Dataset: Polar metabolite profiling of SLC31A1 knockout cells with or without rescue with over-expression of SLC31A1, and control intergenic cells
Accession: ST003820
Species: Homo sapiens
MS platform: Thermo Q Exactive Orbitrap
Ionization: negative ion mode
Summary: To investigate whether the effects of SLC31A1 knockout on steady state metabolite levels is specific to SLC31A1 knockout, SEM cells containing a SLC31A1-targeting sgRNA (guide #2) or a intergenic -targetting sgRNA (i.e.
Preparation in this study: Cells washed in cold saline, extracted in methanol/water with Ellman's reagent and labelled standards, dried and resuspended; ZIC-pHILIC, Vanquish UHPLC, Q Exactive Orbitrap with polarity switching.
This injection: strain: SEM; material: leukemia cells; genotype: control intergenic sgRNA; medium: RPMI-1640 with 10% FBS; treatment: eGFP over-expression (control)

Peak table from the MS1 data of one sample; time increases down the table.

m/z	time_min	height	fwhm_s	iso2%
363.034	10.10	1.5e6	8	-
98.025	10.10	1.4e6	22	-
108.004	10.10	9.2e5	16	-
364.070	10.10	8.2e5	4	-
245.971	10.10	8.0e5	7	-
259.057	10.10	6.4e5	8	-
106.996	10.13	4.2e6	8	-
116.929	10.13	1.3e6	31	-
297.912	10.13	1.2e6	6	-
221.030	10.16	3.2e6	7	-
398.019	10.16	9.1e5	7	-
494.891	10.16	8.9e5	11	-
76.970	10.24	3.1e6	10	-
221.030	10.24	1.4e6	5	-
244.059	10.24	7.3e5	4	-
105.989	10.24	7.1e5	10	-
245.972	10.24	6.4e5	8	-
172.958	10.26	3.2e6	23	-
232.925	10.26	7.3e5	8	-
194.906	10.29	3.1e6	11	-
297.912	10.29	1.6e6	4	-
426.938	10.29	1.6e6	3	-
494.891	10.29	1.1e6	3	-
335.043	10.29	1.1e6	3	-
272.884	10.29	6.6e5	7	2
397.964	10.29	6.4e5	16	-
251.004	10.29	5.9e5	3	-
307.989	10.29	5.7e5	8	-
303.053	10.29	5.7e5	3	-
297.912	10.34	1.2e6	3	-
607.079	10.37	2.8e6	5	3
302.534	10.37	1.6e6	5	-
628.058	10.37	1.2e6	5	-
331.072	10.39	5.8e5	5	-
117.019	10.43	2.0e6	10	-
138.020	10.45	4.4e6	31	-
396.960	10.45	3.9e6	3	-
228.945	10.45	2.9e6	3	-
408.047	10.45	2.9e6	3	-
390.037	10.45	2.6e6	3	-
194.906	10.45	2.3e6	8	-
426.938	10.45	2.2e6	3	-
95.980	10.45	2.1e6	8	-
297.912	10.45	1.8e6	3	-
165.040	10.45	1.7e6	15	-
363.038	10.45	1.5e6	3	-
273.943	10.45	1.4e6	3	-
447.960	10.45	1.3e6	3	-
290.945	10.45	1.3e6	3	-
401.058	10.45	1.3e6	3	-
192.023	10.45	1.3e6	10	-
154.947	10.45	1.2e6	23	-
383.047	10.45	1.2e6	3	-
465.970	10.45	1.2e6	4	-
381.049	10.45	1.2e6	3	-
347.043	10.45	1.1e6	3	-
362.994	10.45	1.0e6	3	-
426.058	10.45	9.9e5	3	-
372.971	10.45	8.3e5	5	-
365.054	10.45	8.2e5	9	-
245.971	10.45	7.5e5	3	-
251.041	10.45	7.5e5	3	-
152.981	10.45	7.0e5	8	-
244.940	10.51	3.8e6	3	-
209.030	10.51	3.6e6	10	-
408.047	10.51	3.4e6	3	-
424.042	10.51	3.3e6	3	-
228.945	10.51	3.1e6	3	-
306.940	10.51	2.9e6	3	-
390.037	10.51	2.8e6	3	-
297.912	10.51	2.5e6	3	4
426.937	10.51	2.3e6	3	-
379.033	10.51	1.9e6	3	-
363.038	10.51	1.7e6	3	-
494.891	10.51	1.7e6	6	12
401.058	10.51	1.6e6	3	-
383.047	10.51	1.5e6	3	-
290.945	10.51	1.3e6	3	-
251.041	10.51	1.3e6	3	22
362.993	10.51	1.2e6	3	59
426.058	10.51	1.2e6	3	-
463.954	10.51	1.1e6	3	-
275.014	10.51	1.1e6	6	-
134.895	10.51	9.8e5	10	-
127.004	10.51	8.7e5	10	-
233.011	10.51	8.3e5	6	-
294.994	10.51	8.2e5	3	-
447.960	10.51	8.2e5	3	-
189.021	10.51	7.4e5	8	-
217.016	10.51	7.1e5	13	-
293.176	10.51	6.7e5	6	-
335.043	10.51	6.6e5	3	-
377.017	10.51	6.4e5	4	-
173.009	10.51	6.1e5	10	-
125.007	10.51	5.9e5	10	-
372.971	10.51	5.9e5	3	-
347.042	10.51	5.9e5	3	-
293.052	10.51	5.8e5	3	-
419.069	10.51	5.6e5	3	-
503.056	10.51	5.6e5	3	-
